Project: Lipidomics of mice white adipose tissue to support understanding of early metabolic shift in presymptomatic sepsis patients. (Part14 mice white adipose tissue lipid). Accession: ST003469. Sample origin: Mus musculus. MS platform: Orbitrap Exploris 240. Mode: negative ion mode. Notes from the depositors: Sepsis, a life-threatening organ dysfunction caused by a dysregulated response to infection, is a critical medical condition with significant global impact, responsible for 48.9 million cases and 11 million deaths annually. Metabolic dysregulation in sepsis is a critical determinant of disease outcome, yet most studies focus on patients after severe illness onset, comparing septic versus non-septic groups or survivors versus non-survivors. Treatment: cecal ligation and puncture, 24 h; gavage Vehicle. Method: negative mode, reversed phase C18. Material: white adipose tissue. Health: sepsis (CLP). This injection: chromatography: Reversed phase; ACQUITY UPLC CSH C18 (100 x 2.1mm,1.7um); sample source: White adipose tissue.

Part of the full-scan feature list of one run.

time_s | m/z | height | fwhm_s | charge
828 | 248.960 | 7.3e5 | 8 | -
828 | 242.943 | 6.4e5 | 15 | -
828 | 655.507 | 6.2e5 | 4 | 1
828 | 708.546 | 5.2e5 | 5 | -
828 | 800.429 | 4.3e5 | 5 | 1
828 | 304.914 | 4.1e5 | 16 | -
828 | 378.918 | 3.9e5 | 15 | -
828 | 310.931 | 3.8e5 | 15 | -
828 | 877.124 | 2.9e5 | 3 | 1
828 | 440.889 | 2.2e5 | 13 | -
828 | 446.906 | 1.9e5 | 13 | -
828 | 514.893 | 1.6e5 | 13 | -
828 | 294.953 | 1.6e5 | 6 | -
828 | 494.106 | 1.5e5 | 12 | -
828 | 265.148 | 1.5e5 | 10 | -
828 | 420.841 | 1.4e5 | 12 | -
829 | 949.163 | 9.2e5 | 5 | 1
829 | 780.372 | 7.6e5 | 6 | 1
829 | 790.401 | 6.7e5 | 5 | 1
829 | 1039.214 | 5.7e5 | 7 | 1
829 | 781.504 | 3.0e5 | 8 | 1
829 | 1428.120 | 2.4e5 | 16 | -
829 | 316.948 | 2.3e5 | 14 | -
829 | 1204.282 | 2.2e5 | 3 | 1
829 | 371.901 | 2.2e5 | 13 | -
829 | 1323.105 | 2.0e5 | 4 | 1
830 | 1155.204 | 1.9e5 | 5 | 1
830 | 772.586 | 9.0e5 | 5 | 1
830 | 261.892 | 2.1e5 | 7 | -
830 | 756.590 | 2.1e5 | 6 | 1
830 | 221.842 | 1.8e5 | 14 | -
830 | 205.840 | 1.8e5 | 12 | -
830 | 215.868 | 1.8e5 | 12 | -
830 | 207.837 | 1.3e5 | 12 | -
831 | 628.544 | 9.5e5 | 4 | 1
831 | 655.563 | 6.5e5 | 4 | 1
831 | 664.589 | 6.1e5 | 4 | -
831 | 219.845 | 3.0e5 | 7 | -
831 | 727.461 | 2.1e5 | 3 | 1
831 | 840.573 | 1.7e5 | 5 | -
831 | 263.889 | 1.3e5 | 6 | -
832 | 876.145 | 1.0e6 | 3 | 1
832 | 1059.243 | 5.8e5 | 3 | 1
832 | 706.560 | 5.1e5 | 5 | 1
832 | 1169.237 | 5.0e5 | 3 | 1
832 | 1093.220 | 4.1e5 | 3 | 1
832 | 1092.222 | 3.1e5 | 3 | -
832 | 1102.256 | 3.0e5 | 3 | 1
832 | 1101.265 | 2.5e5 | 15 | -
832 | 567.088 | 2.5e5 | 3 | 1
832 | 803.105 | 1.9e5 | 5 | -
832 | 229.921 | 1.6e5 | 8 | -
832 | 1398.031 | 1.6e5 | 3 | 1
832 | 502.138 | 1.5e5 | 7 | -
832 | 805.104 | 1.4e5 | 4 | -
832 | 737.489 | 1.3e5 | 3 | 1
832 | 732.576 | 1.3e5 | 4 | -
832 | 875.145 | 1.0e6 | 4 | -
832 | 927.677 | 5.2e5 | 5 | 1
832 | 1145.095 | 4.5e5 | 10 | 1
832 | 844.643 | 3.2e5 | 4 | -
832 | 922.659 | 2.6e5 | 4 | 1
832 | 461.116 | 2.6e5 | 5 | 1
832 | 995.664 | 2.2e5 | 5 | 1
832 | 849.662 | 2.1e5 | 3 | 1
832 | 798.601 | 1.8e5 | 5 | 1
832 | 893.155 | 1.3e5 | 7 | -
833 | 622.578 | 4.3e5 | 4 | 1
833 | 777.531 | 3.6e5 | 9 | 1
833 | 1247.217 | 3.3e5 | 3 | 1
833 | 1265.230 | 3.1e5 | 18 | 1
833 | 527.447 | 2.9e5 | 3 | 1
833 | 1472.346 | 2.4e5 | 3 | 1
833 | 1163.217 | 2.0e5 | 4 | 1
833 | 512.166 | 1.3e5 | 15 | -
833 | 1263.139 | 4.6e5 | 5 | 1
833 | 901.662 | 3.2e5 | 5 | 1
833 | 803.546 | 2.8e5 | 3 | -
833 | 896.643 | 2.7e5 | 4 | -
833 | 964.632 | 1.5e5 | 3 | -
833 | 492.109 | 1.5e5 | 12 | -
833 | 256.955 | 1.4e5 | 16 | -
833 | 439.888 | 1.4e5 | 14 | -
833 | 1475.124 | 1.3e5 | 7 | 1
834 | 735.559 | 6.5e5 | 4 | 1
834 | 818.628 | 3.3e5 | 4 | 1
834 | 806.387 | 3.0e5 | 3 | 1
834 | 816.416 | 2.7e5 | 3 | -
834 | 818.414 | 1.9e5 | 3 | -
834 | 807.521 | 1.9e5 | 3 | 1
834 | 210.950 | 1.8e5 | 15 | -
834 | 299.002 | 1.4e5 | 7 | -
834 | 734.561 | 1.4e5 | 3 | -
835 | 758.591 | 1.0e6 | 3 | 1
835 | 789.521 | 2.8e5 | 3 | -
835 | 806.607 | 1.5e5 | 3 | -
836 | 1037.234 | 3.0e5 | 3 | -
836 | 1387.173 | 2.8e5 | 5 | 1
836 | 1365.146 | 1.8e5 | 5 | 1
836 | 878.215 | 1.8e5 | 4 | -
836 | 1260.287 | 1.5e5 | 5 | -
837 | 875.145 | 1.0e6 | 4 | 1
837 | 203.087 | 9.8e5 | 5 | -
837 | 241.056 | 8.7e5 | 3 | -
837 | 871.690 | 7.4e5 | 5 | 1
837 | 953.232 | 5.3e5 | 3 | 1
837 | 952.233 | 4.4e5 | 4 | -
837 | 654.560 | 4.3e5 | 5 | -
837 | 1038.234 | 3.9e5 | 3 | 1
837 | 1026.252 | 3.6e5 | 3 | 1
837 | 789.144 | 3.1e5 | 5 | -
837 | 1012.202 | 2.5e5 | 5 | 1
837 | 1011.199 | 2.3e5 | 5 | -
837 | 1272.303 | 2.2e5 | 3 | -
837 | 1360.298 | 1.9e5 | 4 | 1
837 | 1273.305 | 7.1e5 | 3 | 1
837 | 1098.200 | 6.0e5 | 4 | 1
837 | 1097.202 | 5.4e5 | 5 | -
837 | 521.082 | 4.2e5 | 3 | -
837 | 951.233 | 3.9e5 | 4 | -
837 | 971.620 | 3.9e5 | 5 | -
837 | 1102.257 | 3.6e5 | 5 | 1
837 | 203.074 | 3.6e5 | 4 | -
837 | 1302.228 | 3.1e5 | 4 | 1
837 | 201.071 | 2.4e5 | 3 | -
837 | 656.559 | 1.5e5 | 6 | -
837 | 1377.186 | 1.3e5 | 5 | -
838 | 1341.192 | 1.0e6 | 5 | 1
838 | 975.632 | 5.1e5 | 5 | 1
838 | 903.632 | 4.8e5 | 5 | 1
838 | 930.649 | 2.9e5 | 5 | -
838 | 1398.208 | 2.6e5 | 5 | 1
838 | 1111.607 | 2.5e5 | 3 | 1
838 | 1151.188 | 2.5e5 | 5 | -
838 | 897.640 | 2.1e5 | 8 | -
838 | 1155.180 | 2.1e5 | 7 | 1
838 | 1386.173 | 2.0e5 | 5 | -
838 | 1117.624 | 1.8e5 | 3 | -
838 | 1396.206 | 1.7e5 | 4 | 1
838 | 1291.194 | 1.6e5 | 5 | 1
839 | 835.645 | 8.0e5 | 4 | 1
839 | 1043.620 | 4.0e5 | 5 | 1
839 | 862.664 | 3.7e5 | 5 | -
839 | 877.702 | 3.7e5 | 4 | 1
839 | 1049.637 | 3.2e5 | 5 | -
839 | 990.598 | 2.9e5 | 5 | 1
839 | 929.637 | 2.8e5 | 3 | -
839 | 1232.204 | 2.7e5 | 6 | -
839 | 1058.584 | 2.2e5 | 4 | 1
839 | 998.633 | 1.9e5 | 4 | -
839 | 1215.133 | 1.4e5 | 3 | 1
839 | 1379.213 | 1.4e5 | 5 | -
839 | 1367.148 | 2.0e5 | 12 | -
840 | 1183.268 | 9.4e5 | 3 | 1
840 | 1202.193 | 8.9e5 | 3 | 1
840 | 1192.164 | 6.6e5 | 3 | 1
840 | 1212.222 | 3.6e5 | 3 | 1
840 | 1184.133 | 3.0e5 | 3 | 1
840 | 1218.235 | 1.3e5 | 3 | 1
841 | 1182.129 | 1.5e5 | 3 | -
841 | 757.583 | 7.6e5 | 4 | 1
841 | 806.606 | 1.8e5 | 4 | 1
841 | 239.949 | 1.6e5 | 13 | -
842 | 848.638 | 3.2e5 | 4 | 1
842 | 926.655 | 2.1e5 | 5 | 1
843 | 1157.167 | 9.9e5 | 8 | 1
843 | 461.116 | 9.5e5 | 3 | 1
843 | 507.121 | 4.0e5 | 5 | 1
843 | 1330.039 | 2.9e5 | 4 | 1
843 | 1328.039 | 1.3e5 | 5 | -
843 | 1091.222 | 7.6e5 | 5 | 1
843 | 1154.161 | 5.2e5 | 3 | 1
843 | 875.687 | 4.8e5 | 5 | 1
843 | 1146.135 | 3.9e5 | 5 | 1
843 | 1120.240 | 3.8e5 | 3 | 1
843 | 1144.133 | 3.4e5 | 4 | 1
843 | 1233.264 | 1.9e5 | 3 | 1
843 | 1329.041 | 1.8e5 | 4 | -
843 | 1149.132 | 1.4e5 | 3 | -
843 | 1125.209 | 1.4e5 | 4 | 1
843 | 303.939 | 1.3e5 | 12 | -
843 | 1038.234 | 1.3e5 | 4 | -
844 | 1093.220 | 8.4e5 | 5 | 1
845 | 789.144 | 3.8e5 | 4 | 1
845 | 637.589 | 3.8e5 | 5 | 1
845 | 1205.261 | 3.2e5 | 3 | 1
845 | 890.693 | 2.5e5 | 4 | 1
845 | 1208.259 | 2.4e5 | 3 | -
845 | 229.921 | 1.5e5 | 12 | -
845 | 627.560 | 1.5e5 | 4 | 1
845 | 654.580 | 1.4e5 | 3 | 1
845 | 215.868 | 2.0e5 | 11 | -
845 | 221.842 | 1.9e5 | 12 | -
845 | 263.889 | 1.7e5 | 12 | -
846 | 261.892 | 2.4e5 | 12 | -
846 | 205.840 | 2.3e5 | 11 | -
846 | 502.138 | 1.7e5 | 11 | -
846 | 830.672 | 1.5e5 | 4 | -
847 | 720.371 | 4.5e5 | 4 | 1
847 | 710.630 | 1.9e5 | 5 | 1
